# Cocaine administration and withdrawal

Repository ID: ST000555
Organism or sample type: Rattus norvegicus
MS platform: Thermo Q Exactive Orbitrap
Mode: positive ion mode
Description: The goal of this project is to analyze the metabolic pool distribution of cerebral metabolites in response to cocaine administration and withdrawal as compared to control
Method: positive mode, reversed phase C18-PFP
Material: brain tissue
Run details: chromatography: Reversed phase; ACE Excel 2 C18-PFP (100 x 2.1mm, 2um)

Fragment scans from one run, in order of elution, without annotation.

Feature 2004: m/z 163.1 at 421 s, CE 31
83.2 | 1
89.2 | 29
91.0 | 2
101.0 | 8
103.1 | 2
105.2 | 3
107.1 | 100
116.0 | 2
117.1 | 20
118.1 | 5
119.1 | 7
121.1 | 2
127.1 | 3
129.9 | 2
131.1 | 6
132.1 | 22
134.0 | 12
135.1 | 6
136.0 | 3
144.1 | 9
145.0 | 25
145.9 | 18
147.1 | 3
149.3 | 1

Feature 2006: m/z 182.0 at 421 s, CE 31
105.2 | 1
123.1 | 1
133.1 | 45
134.2 | 100
135.1 | 40
136.1 | 6
138.2 | 1
139.1 | 2
140.1 | 1
149.1 | 2
150.0 | 1
153.1 | 3
154.2 | 7
161.1 | 2
162.1 | 3
163.2 | 11
164.0 | 25
165.0 | 3

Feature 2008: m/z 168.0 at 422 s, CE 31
81.1 | 2
93.2 | 1
95.2 | 2
96.2 | 2
97.2 | 2
98.1 | 1
105.1 | 6
106.2 | 1
107.2 | 7
109.2 | 3
110.5 | 1
111.2 | 3
120.1 | 1
121.1 | 33
122.1 | 14
123.2 | 12
124.2 | 3
125.2 | 8
126.2 | 5
127.2 | 1
131.1 | 2
132.1 | 3
135.1 | 2
136.1 | 3
137.1 | 2
137.9 | 1
139.1 | 22
140.1 | 20
141.0 | 3
149.0 | 43
150.0 | 100
151.0 | 21
167.6 | 2

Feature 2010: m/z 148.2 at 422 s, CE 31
88.1 | 6
101.1 | 11
102.1 | 43
103.2 | 1
105.0 | 1
119.1 | 1
120.1 | 1
121.1 | 10
129.1 | 44
130.1 | 100
131.1 | 7

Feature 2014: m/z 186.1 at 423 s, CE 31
74.2 | 1
75.2 | 2
77.1 | 6
85.2 | 1
95.1 | 12
97.2 | 2
100.2 | 3
104.1 | 10
110.1 | 52
111.2 | 6
114.3 | 2
115.2 | 2
120.1 | 13
123.2 | 13
125.0 | 5
126.2 | 5
129.3 | 1
138.2 | 4
139.2 | 14
140.1 | 8
141.1 | 4
142.9 | 18
144.1 | 3
146.0 | 3
149.1 | 7
150.2 | 2
151.2 | 8
153.1 | 5
154.1 | 2
157.1 | 16
158.2 | 5
159.1 | 1
167.1 | 67
168.2 | 40
169.1 | 50
170.1 | 100

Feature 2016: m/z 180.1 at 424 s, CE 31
95.2 | 1
105.2 | 4
107.2 | 1
109.1 | 2
112.2 | 1
120.1 | 1
121.2 | 3
123.2 | 3
132.2 | 9
133.1 | 61
134.1 | 63
135.1 | 14
137.1 | 3
138.1 | 3
144.1 | 2
145.0 | 6
147.1 | 5
148.1 | 2
150.9 | 45
152.1 | 26
153.1 | 2
161.3 | 19
162.1 | 48
163.0 | 100
165.2 | 3

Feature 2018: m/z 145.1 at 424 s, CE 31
84.3 | 1
85.1 | 54
86.2 | 3
98.3 | 2
99.1 | 22
102.0 | 3
103.2 | 3
127.1 | 100
128.2 | 1

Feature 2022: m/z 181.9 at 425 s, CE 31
121.1 | 1
123.1 | 1
133.1 | 52
134.1 | 100
135.1 | 41
136.2 | 5
138.1 | 1
140.2 | 2
149.0 | 2
150.0 | 1
153.1 | 3
154.1 | 9
161.0 | 2
162.1 | 4
163.2 | 13
164.0 | 29
165.1 | 2

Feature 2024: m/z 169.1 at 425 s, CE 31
95.1 | 2
99.1 | 1
107.1 | 9
109.1 | 9
122.1 | 2
123.2 | 16
124.1 | 2
125.1 | 2
126.1 | 3
133.1 | 2
140.0 | 5
141.1 | 52
150.2 | 12
151.1 | 100
152.1 | 7

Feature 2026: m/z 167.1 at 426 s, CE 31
81.2 | 4
88.1 | 2
93.2 | 3
94.2 | 2
95.2 | 3
96.2 | 2
97.1 | 3
98.3 | 2
105.1 | 11
107.1 | 14
108.1 | 4
109.1 | 6
110.2 | 3
111.0 | 4
119.1 | 2
120.1 | 69
121.1 | 100
122.0 | 6
123.2 | 12
124.1 | 12
125.1 | 13
126.2 | 6
130.1 | 8
131.0 | 3
134.5 | 2
135.3 | 4
136.2 | 5
137.2 | 3
138.1 | 31
139.2 | 47
140.2 | 9
147.1 | 3
148.1 | 25
149.1 | 88
150.1 | 14
167.1 | 2

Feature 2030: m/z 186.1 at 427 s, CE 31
74.1 | 2
75.1 | 2
77.1 | 7
95.1 | 11
97.1 | 3
100.1 | 2
104.1 | 11
110.1 | 51
111.2 | 8
114.1 | 2
115.1 | 3
120.1 | 13
123.2 | 13
124.9 | 4
126.1 | 6
127.2 | 2
129.2 | 2
130.2 | 1
138.3 | 4
139.1 | 15
140.1 | 8
141.1 | 2
142.9 | 23
144.0 | 3
146.1 | 3
149.2 | 5
150.2 | 3
151.2 | 8
152.9 | 6
154.1 | 2
157.1 | 17
158.1 | 6
167.1 | 71
168.2 | 46
169.1 | 59
170.1 | 100

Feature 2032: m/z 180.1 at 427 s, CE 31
105.1 | 3
109.2 | 2
112.1 | 2
119.2 | 1
120.1 | 2
121.2 | 3
123.1 | 2
132.2 | 9
133.1 | 63
134.1 | 70
135.2 | 17
136.0 | 2
137.2 | 3
138.1 | 4
139.3 | 1
144.2 | 2
145.1 | 4
147.0 | 2
148.0 | 2
148.9 | 1
150.9 | 37
152.0 | 26
153.2 | 3
159.9 | 1
161.1 | 17
162.0 | 57
163.1 | 100
165.1 | 2
179.9 | 1

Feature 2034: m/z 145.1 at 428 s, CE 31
85.1 | 60
86.1 | 4
98.2 | 3
99.1 | 23
102.1 | 4
103.2 | 3
127.0 | 100

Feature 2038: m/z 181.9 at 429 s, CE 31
123.2 | 1
133.1 | 45
134.1 | 100
135.1 | 38
136.1 | 5
139.1 | 1
140.1 | 1
149.0 | 2
153.0 | 3
154.1 | 9
161.0 | 2
162.1 | 3
163.2 | 14
164.0 | 29
165.1 | 2

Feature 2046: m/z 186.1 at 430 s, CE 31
74.1 | 1
75.1 | 2
77.1 | 4
95.1 | 9
97.1 | 2
99.2 | 1
100.0 | 2
104.1 | 10
107.2 | 1
110.1 | 58
111.2 | 5
115.1 | 1
120.1 | 13
121.2 | 2
123.2 | 10
125.0 | 3
126.1 | 6
129.1 | 1
138.1 | 5
139.1 | 16
140.1 | 9
141.1 | 3
143.0 | 19
144.2 | 4
146.0 | 3
149.1 | 4
150.2 | 4
151.1 | 9
153.1 | 4
157.1 | 18
158.1 | 6
166.2 | 2
167.1 | 70
168.2 | 37
169.1 | 48
170.0 | 100

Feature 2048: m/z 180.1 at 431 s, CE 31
95.2 | 1
105.1 | 2
109.2 | 1
112.0 | 2
119.1 | 1
120.2 | 1
121.2 | 2
123.2 | 3
132.1 | 6
133.1 | 70
134.1 | 64
135.2 | 16
136.0 | 1
137.1 | 4
138.1 | 3
144.4 | 3
145.2 | 3
146.9 | 3
148.1 | 2
149.0 | 2
150.1 | 3
151.0 | 35
152.1 | 23
153.1 | 1
161.0 | 14
162.0 | 63
163.1 | 100
165.2 | 3

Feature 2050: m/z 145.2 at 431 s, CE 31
85.1 | 62
86.1 | 4
98.3 | 2
99.1 | 22
102.1 | 4
103.2 | 4
126.2 | 2
127.1 | 100

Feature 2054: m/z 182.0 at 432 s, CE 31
105.2 | 2
121.2 | 1
123.1 | 1
133.1 | 45
134.2 | 100
135.1 | 41
136.1 | 5
139.1 | 1
140.1 | 2
153.1 | 3
154.1 | 8
160.9 | 2
162.0 | 3
163.2 | 14
164.0 | 35
165.1 | 3

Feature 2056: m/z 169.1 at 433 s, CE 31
95.2 | 1
99.2 | 1
107.2 | 7
109.2 | 8
122.1 | 2
123.2 | 15
124.2 | 2
125.1 | 2
126.1 | 2
127.2 | 2
133.1 | 2
137.2 | 1
140.1 | 6
141.1 | 47
150.2 | 13
151.1 | 100
152.2 | 5

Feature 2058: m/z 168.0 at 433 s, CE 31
71.1 | 1
81.2 | 3
83.2 | 2
93.1 | 1
95.1 | 4
96.1 | 1
97.2 | 4
98.2 | 2
105.2 | 5
107.1 | 10
108.2 | 3
109.1 | 4
110.2 | 1
111.2 | 4
112.2 | 1
118.1 | 1
120.1 | 3
121.1 | 46
122.1 | 20
123.1 | 14
124.2 | 5
125.3 | 12
126.2 | 7
127.3 | 1
130.2 | 2
131.1 | 3
132.0 | 1
135.2 | 2
136.2 | 4
139.0 | 37
140.1 | 27
141.1 | 4
148.0 | 2
149.1 | 50
150.0 | 100
151.2 | 26

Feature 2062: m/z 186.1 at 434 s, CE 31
74.1 | 1
77.1 | 7
95.1 | 9
97.1 | 2
100.1 | 3
104.2 | 9
107.0 | 1
110.1 | 50
111.1 | 7
115.1 | 1
120.1 | 13
121.2 | 1
123.2 | 12
125.0 | 4
126.2 | 4
127.1 | 2
129.1 | 2
138.2 | 4
139.1 | 13
140.1 | 7
141.1 | 3
142.9 | 18
144.1 | 3
146.0 | 3
149.2 | 5
150.1 | 2
151.1 | 10
153.1 | 4
154.2 | 1
157.1 | 15
158.2 | 6
159.0 | 2
167.1 | 59
168.2 | 37
169.1 | 61
170.0 | 100

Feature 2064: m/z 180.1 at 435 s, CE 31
105.2 | 5
107.0 | 1
109.2 | 2
112.2 | 1
119.1 | 2
120.1 | 3
121.1 | 3
123.1 | 3
131.5 | 1
132.2 | 10
133.1 | 70
134.1 | 88
135.2 | 17
136.3 | 1
137.1 | 2
138.1 | 3
139.1 | 2
144.1 | 3
145.0 | 6
147.1 | 3
147.9 | 1
149.1 | 1
150.4 | 4
151.0 | 27
152.1 | 24
153.1 | 3
161.0 | 15
162.0 | 66
163.1 | 100
164.3 | 1
165.2 | 2

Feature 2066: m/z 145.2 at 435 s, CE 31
85.1 | 70
86.1 | 5
98.4 | 2
99.1 | 22
102.0 | 3
103.2 | 4
117.1 | 1
127.0 | 100
128.1 | 1

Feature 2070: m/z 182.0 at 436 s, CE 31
105.0 | 2
121.2 | 1
123.1 | 1
133.2 | 50
134.1 | 100
135.1 | 43
136.1 | 5
139.2 | 2
140.1 | 2
153.1 | 3
154.1 | 9
161.0 | 2
162.0 | 3
163.2 | 13
164.0 | 35
165.1 | 3

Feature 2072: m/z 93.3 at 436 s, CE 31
57.2 | 11
75.2 | 100

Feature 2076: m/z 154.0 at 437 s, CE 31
71.2 | 2
81.2 | 2
93.2 | 6
95.2 | 12
97.2 | 3
107.1 | 11
108.1 | 4
109.2 | 17
110.2 | 3
111.2 | 3
112.2 | 1
121.1 | 5
125.2 | 9
126.2 | 4
135.3 | 63
136.0 | 100
137.2 | 3

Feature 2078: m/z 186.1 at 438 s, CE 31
74.2 | 2
77.2 | 7
85.3 | 1
95.1 | 6
100.1 | 2
104.1 | 9
110.1 | 54
111.1 | 6
114.2 | 1
115.2 | 2
120.1 | 14
123.1 | 12
125.1 | 4
126.1 | 5
127.1 | 1
129.2 | 1
138.1 | 4
139.1 | 17
140.1 | 8
141.1 | 2
143.0 | 17
144.1 | 3
146.0 | 3
149.2 | 4
150.1 | 2
151.1 | 12
153.0 | 4
154.1 | 2
155.1 | 1
157.2 | 14
158.2 | 5
159.2 | 1
167.0 | 61
168.2 | 41
169.1 | 54
170.1 | 100

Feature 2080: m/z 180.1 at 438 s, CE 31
105.1 | 3
107.2 | 1
109.1 | 2
112.2 | 3
121.2 | 2
122.5 | 1
123.1 | 3
125.1 | 1
132.3 | 8
133.1 | 58
134.1 | 77
135.1 | 16
136.2 | 2
137.1 | 4
138.2 | 3
144.1 | 2
145.1 | 5
147.0 | 2
148.0 | 1
149.1 | 2
150.3 | 2
151.0 | 25
152.1 | 24
153.2 | 3
161.1 | 13
162.0 | 57
163.0 | 100
165.1 | 2
180.3 | 1

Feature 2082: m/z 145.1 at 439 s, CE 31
85.1 | 79
86.1 | 5
99.0 | 22
102.0 | 3
103.1 | 4
116.4 | 1
127.0 | 100
128.1 | 1

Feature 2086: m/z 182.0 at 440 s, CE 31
121.2 | 1
123.1 | 1
133.2 | 42
134.1 | 100
135.1 | 39
136.2 | 6
139.1 | 1
140.2 | 1
149.2 | 1
153.1 | 4
154.1 | 8
161.0 | 2
162.0 | 4
163.3 | 12
164.0 | 29
165.0 | 3

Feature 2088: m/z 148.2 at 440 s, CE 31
88.1 | 5
101.1 | 10
102.1 | 45
105.1 | 1
120.1 | 1
121.1 | 4
129.1 | 41
130.1 | 100
131.1 | 5

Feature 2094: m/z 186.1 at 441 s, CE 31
74.2 | 1
75.2 | 2
77.1 | 8
85.3 | 2
95.1 | 8
97.1 | 3
100.2 | 2
104.2 | 11
107.2 | 1
110.1 | 50
111.2 | 8
114.1 | 2
115.0 | 1
120.1 | 13
123.1 | 12
125.1 | 2
126.2 | 5
138.2 | 4
139.2 | 13
140.1 | 8
141.2 | 3
142.4 | 5
143.1 | 14
144.1 | 3
146.0 | 3
149.2 | 5
150.4 | 3
151.1 | 8
153.0 | 3
154.2 | 1
157.1 | 16
158.2 | 5
167.1 | 60
168.2 | 34
169.1 | 44
170.0 | 100

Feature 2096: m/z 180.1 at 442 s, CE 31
105.2 | 4
107.1 | 1
108.2 | 2
112.1 | 2
119.2 | 2
120.1 | 2
121.2 | 2
123.2 | 2
125.2 | 1
132.2 | 7
133.2 | 53
134.1 | 43
135.2 | 11
136.0 | 1
137.1 | 3
138.2 | 2
144.3 | 2
145.1 | 4
147.1 | 4
148.1 | 2
150.4 | 5
151.0 | 26
152.2 | 25
153.2 | 2
161.2 | 20
162.0 | 54
163.2 | 100
165.1 | 2
180.0 | 2

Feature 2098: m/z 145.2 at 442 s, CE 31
85.1 | 80
86.1 | 6
98.1 | 2
99.1 | 18
102.1 | 3
103.1 | 4
127.0 | 100
128.1 | 1

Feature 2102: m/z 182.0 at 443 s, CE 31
105.2 | 1
121.2 | 1
123.0 | 2
133.2 | 48
134.1 | 100
135.1 | 43
136.2 | 5
138.1 | 1
139.2 | 1
140.2 | 1
149.1 | 2
153.1 | 3
154.1 | 9
161.0 | 2
162.0 | 4
163.2 | 13
164.0 | 31
165.1 | 3

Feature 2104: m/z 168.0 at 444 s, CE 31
71.2 | 2
81.2 | 2
82.3 | 1
83.2 | 1
86.2 | 1
95.2 | 4
97.2 | 5
98.9 | 1
105.1 | 7
106.0 | 2
107.1 | 11
108.1 | 3
109.2 | 4
110.2 | 2
111.2 | 4
112.3 | 2
114.2 | 2
121.1 | 52
122.1 | 22
123.1 | 21
124.2 | 7
125.3 | 11
126.1 | 6
127.2 | 2
131.1 | 3
132.1 | 1
135.1 | 2
136.0 | 5
139.0 | 38
140.2 | 32
141.1 | 3
149.1 | 64
150.0 | 100
151.2 | 28
159.2 | 1
168.1 | 1

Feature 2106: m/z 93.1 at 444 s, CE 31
57.2 | 11
75.1 | 100

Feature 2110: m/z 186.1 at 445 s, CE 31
73.2 | 1
75.1 | 2
77.1 | 6
95.1 | 8
97.1 | 3
100.2 | 3
104.1 | 11
107.3 | 1
110.1 | 51
111.2 | 6
115.2 | 2
120.1 | 12
123.2 | 14
125.2 | 4
126.2 | 6
128.9 | 2
138.1 | 4
139.1 | 12
140.2 | 8
141.1 | 2
142.3 | 3
143.0 | 14
144.1 | 2
146.1 | 3
149.2 | 6
150.4 | 3
151.2 | 9
153.2 | 2
156.5 | 2
157.2 | 11
158.1 | 6
159.2 | 1
167.1 | 60
168.3 | 39
169.0 | 54
170.0 | 100

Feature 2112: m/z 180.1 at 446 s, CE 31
105.1 | 5
107.2 | 1
108.1 | 2
109.2 | 2
112.1 | 2
119.2 | 3
120.2 | 2
121.1 | 2
123.2 | 2
124.1 | 1
132.1 | 7
133.1 | 71
134.1 | 64
135.2 | 17
136.1 | 1
137.1 | 4
138.2 | 3
143.9 | 3
145.0 | 7
146.1 | 1
146.9 | 4
148.0 | 2
149.0 | 1
150.1 | 4
151.0 | 24
152.0 | 28
153.2 | 2
161.1 | 15
162.1 | 60
163.1 | 100
165.1 | 2
180.0 | 1

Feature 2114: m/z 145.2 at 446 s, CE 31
85.1 | 96
86.1 | 7
98.2 | 2
99.2 | 17
102.0 | 2
103.1 | 5
127.1 | 100
